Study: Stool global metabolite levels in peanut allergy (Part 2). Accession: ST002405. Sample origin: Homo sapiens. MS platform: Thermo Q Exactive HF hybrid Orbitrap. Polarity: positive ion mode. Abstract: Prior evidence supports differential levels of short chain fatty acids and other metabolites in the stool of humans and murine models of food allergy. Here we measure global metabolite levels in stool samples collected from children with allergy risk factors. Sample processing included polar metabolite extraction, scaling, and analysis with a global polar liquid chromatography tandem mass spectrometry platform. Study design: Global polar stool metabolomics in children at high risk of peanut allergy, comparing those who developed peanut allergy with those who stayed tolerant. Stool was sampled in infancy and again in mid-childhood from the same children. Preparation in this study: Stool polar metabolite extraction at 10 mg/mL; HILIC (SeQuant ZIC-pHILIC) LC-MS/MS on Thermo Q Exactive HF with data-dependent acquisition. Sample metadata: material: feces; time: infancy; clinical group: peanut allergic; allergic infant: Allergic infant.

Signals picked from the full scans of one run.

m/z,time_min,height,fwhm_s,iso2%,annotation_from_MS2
86.0607,11.91,8.7e7,21,-,
69.0343,11.91,6.1e6,19,-,
118.1096,11.91,2.6e6,8,-,
105.0683,11.91,1.3e6,15,-,
434.1869,11.91,9.3e5,29,22,
104.0523,11.94,3.9e6,17,-,
118.1101,11.94,2.8e6,8,-,
118.0639,11.94,2.4e6,19,-,
118.0866,11.97,5.3e8,19,-,
101.0603,11.97,5.1e7,19,-,
100.0762,11.97,3.5e7,19,-,
128.0711,11.99,8.9e5,11,-,
104.0908,12.02,3.0e6,8,-,
119.0838,12.02,8.8e5,16,-,
134.0450,12.04,1.9e7,12,-,
310.1115,12.04,8.2e5,16,-,
104.0904,12.07,3.0e6,11,-,
118.1099,12.07,2.4e6,11,-,
176.0558,12.10,1.8e6,13,-,
230.1864,12.13,5.7e7,19,-,
76.0401,12.13,1.2e7,15,-,
266.1237,12.13,1.1e7,15,-,C10H20NO7+
106.0503,12.17,4.7e7,15,-,C3H7NO3 [M+H]+
118.0619,12.17,1.3e7,13,-,
88.0400,12.17,1.3e6,15,-,
110.0575,12.19,8.9e5,13,-,
276.1669,12.21,1.8e6,12,-,C10H22N5O4+
134.0816,12.26,1.3e6,10,-,
135.1020,12.29,8.2e5,25,-,
176.1033,12.31,6.5e6,14,1,
384.1501,12.31,5.9e6,15,1,C14H26NO11+
248.1608,12.40,2.1e6,13,-,C10H22N3O4+
246.1565,12.51,2.2e6,13,-,
168.0294,12.55,8.2e6,20,-,
218.1503,12.62,3.8e6,14,-,
266.1237,12.64,4.9e6,22,1,
296.0979,12.64,3.9e6,13,1,C10H18NO9+
244.1660,12.64,2.4e6,17,-,
156.0772,12.64,9.8e5,68,-,
134.0815,12.68,2.7e6,13,-,
162.0764,12.75,2.8e6,26,-,
343.1238,12.79,7.3e6,22,1,
360.1503,12.81,1.8e7,32,1,
365.1057,12.81,1.2e7,33,-,
180.0870,12.81,1.7e6,26,-,
325.1131,12.81,1.5e6,13,-,
163.0605,12.81,1.0e6,18,-,
308.1707,12.94,2.3e6,19,1,C13H26NO7+
120.0660,13.05,2.1e6,53,-,
164.0921,13.05,1.7e6,8,-,
116.0711,13.05,1.5e6,10,-,
546.2041,13.28,2.1e6,21,2,
511.1645,13.28,1.7e6,26,-,
506.2092,13.28,1.4e6,29,2,
204.0870,13.39,3.7e6,45,-,
222.0975,13.42,1.6e6,15,-,
372.1139,13.42,9.2e5,15,-,C12H22NO12+
368.1555,13.42,8.9e5,12,-,C14H26NO10+
568.1858,13.42,8.4e5,21,4,
698.2494,13.44,8.9e5,14,6,
276.1557,13.48,1.7e6,13,-,C11H22N3O5+
203.0528,13.50,8.9e6,16,-,
244.0795,13.50,3.7e6,15,1,
219.1342,13.50,2.6e6,12,-,
247.1403,13.52,5.5e6,13,2,
198.0975,13.52,3.9e6,18,1,
237.0905,13.57,2.7e6,14,2,
142.0977,13.69,1.9e6,25,-,
295.1502,13.73,1.4e6,15,-,C11H23N2O7+
246.1815,13.80,1.4e7,28,-,
159.1495,13.85,1.1e6,20,-,C3:0 Cadaverine; C8H18N2O [M+H]+
365.1056,13.97,7.5e6,17,1,
360.1502,13.99,1.6e7,15,1,
135.1018,13.99,1.8e6,189,-,
708.2574,14.14,1.0e6,25,6,
714.2437,14.21,4.9e6,22,-,
709.2884,14.21,2.1e6,17,4,C26H49N2O20+
692.2620,14.21,2.0e6,18,4,
309.1657,14.38,1.3e6,16,-,C12H25N2O7+
238.0382,14.49,1.5e6,12,-,
360.1501,14.56,2.7e6,15,1,
876.2965,14.71,3.8e6,28,-,
877.2997,14.78,9.7e5,40,-,
871.3414,14.87,2.5e7,26,6,
854.3150,14.87,8.5e6,23,6,
708.2561,14.87,1.2e6,27,7,
512.1979,14.89,2.5e7,29,2,
366.1396,14.89,1.8e7,29,1,
138.0552,14.96,8.2e5,30,-,
145.1337,15.07,6.5e6,26,-,
205.1550,15.14,8.6e5,16,-,
164.0671,15.19,1.2e6,30,8,
210.0612,15.19,9.9e5,14,-,
215.0164,15.21,1.4e6,14,-,
76.0765,15.27,1.8e6,28,-,
375.2236,15.36,1.3e6,11,-,C16H31N4O6+
188.1156,15.38,6.5e6,15,-,
104.1271,15.58,9.3e5,7,-,
104.0888,15.58,9.2e5,5,-,
104.1266,15.64,1.4e6,7,-,
104.1075,15.68,2.3e8,25,-,
131.1180,15.68,2.2e7,25,-,
74.0972,15.84,2.9e6,30,-,
691.7702,15.89,9.0e5,25,-,
512.1976,15.91,2.6e6,20,3,
683.2569,15.91,1.0e6,21,-,
700.2833,15.94,1.5e6,31,-,
175.1443,16.17,4.9e6,19,-,
309.1654,16.24,8.6e5,37,-,C12H25N2O7+
203.1505,16.45,1.1e7,24,-,
118.0867,16.49,1.2e6,129,-,
152.1282,17.04,8.8e5,44,-,
151.6258,17.08,2.2e6,22,-,
189.1600,17.30,7.7e6,22,-,
266.1600,17.32,8.3e5,14,1,
155.0793,17.55,8.7e5,22,-,
133.0974,17.62,9.8e6,24,-,
116.0710,17.62,3.2e6,26,-,
234.0774,17.87,1.3e6,65,-,
246.1815,18.05,5.5e6,25,-,
173.1400,18.05,2.1e6,30,-,
161.1287,18.27,2.0e6,23,-,
246.1814,18.79,1.5e6,22,-,
128.9538,18.79,1.4e6,133,-,
112.0874,18.87,1.9e6,43,-,
72.0816,18.90,8.7e5,35,-,
123.0556,19.02,1.2e6,31,-,
255.0976,19.07,5.2e6,35,-,
147.1130,19.30,5.4e7,24,-,
169.0950,19.30,2.7e6,23,-,
84.0815,19.30,2.1e6,36,-,
191.1029,19.30,9.4e5,19,-,C7H15N2O4+
130.0865,19.32,7.6e6,24,-,
155.1271,19.32,3.9e6,23,-,
132.1133,19.32,2.6e6,27,-,
104.0711,19.55,4.9e6,7,-,
118.0866,19.55,2.6e6,7,-,
104.1075,19.55,1.4e6,5,-,
90.0556,19.55,8.2e5,8,-,
86.0971,19.81,1.2e6,141,-,
103.1235,19.85,1.8e6,41,-,
138.0745,20.01,9.2e5,25,-,
137.0711,20.11,1.4e7,31,-,
100.1126,20.25,5.7e6,59,-,
175.1192,20.34,1.1e8,33,-,
176.1164,20.34,1.4e6,29,-,
197.1011,20.34,1.0e6,19,-,
185.1274,20.36,1.2e7,31,-,
130.0978,20.81,1.2e6,39,-,
144.9824,21.35,9.3e5,640,-,
104.0712,23.56,1.9e6,5,-,
188.1760,23.82,7.1e6,293,-,
164.0671,23.84,1.5e6,611,-,
123.0407,23.84,1.5e6,693,7,
202.1917,24.42,1.2e6,247,-,
103.1236,26.20,4.6e6,356,-,
128.9538,26.33,9.7e6,32,-,
86.0972,26.33,3.1e6,356,-,C5H12N+
168.9462,26.33,2.2e6,38,-,
106.9721,26.35,8.4e5,27,-,
144.9277,27.38,1.1e6,20,-,
250.0511,27.61,2.5e6,39,2,
104.0712,27.61,2.3e6,6,-,
118.0867,27.61,1.0e6,6,-,
79.9905,27.75,1.2e6,26,7,
94.9302,27.77,1.7e7,27,-,
176.8755,27.77,1.3e7,22,22,
160.9015,27.77,4.6e6,35,-,
96.9283,27.77,2.8e6,27,-,
138.9196,27.77,1.9e6,24,-,
78.9564,27.77,1.6e6,48,-,
144.9277,28.25,1.0e6,30,-,
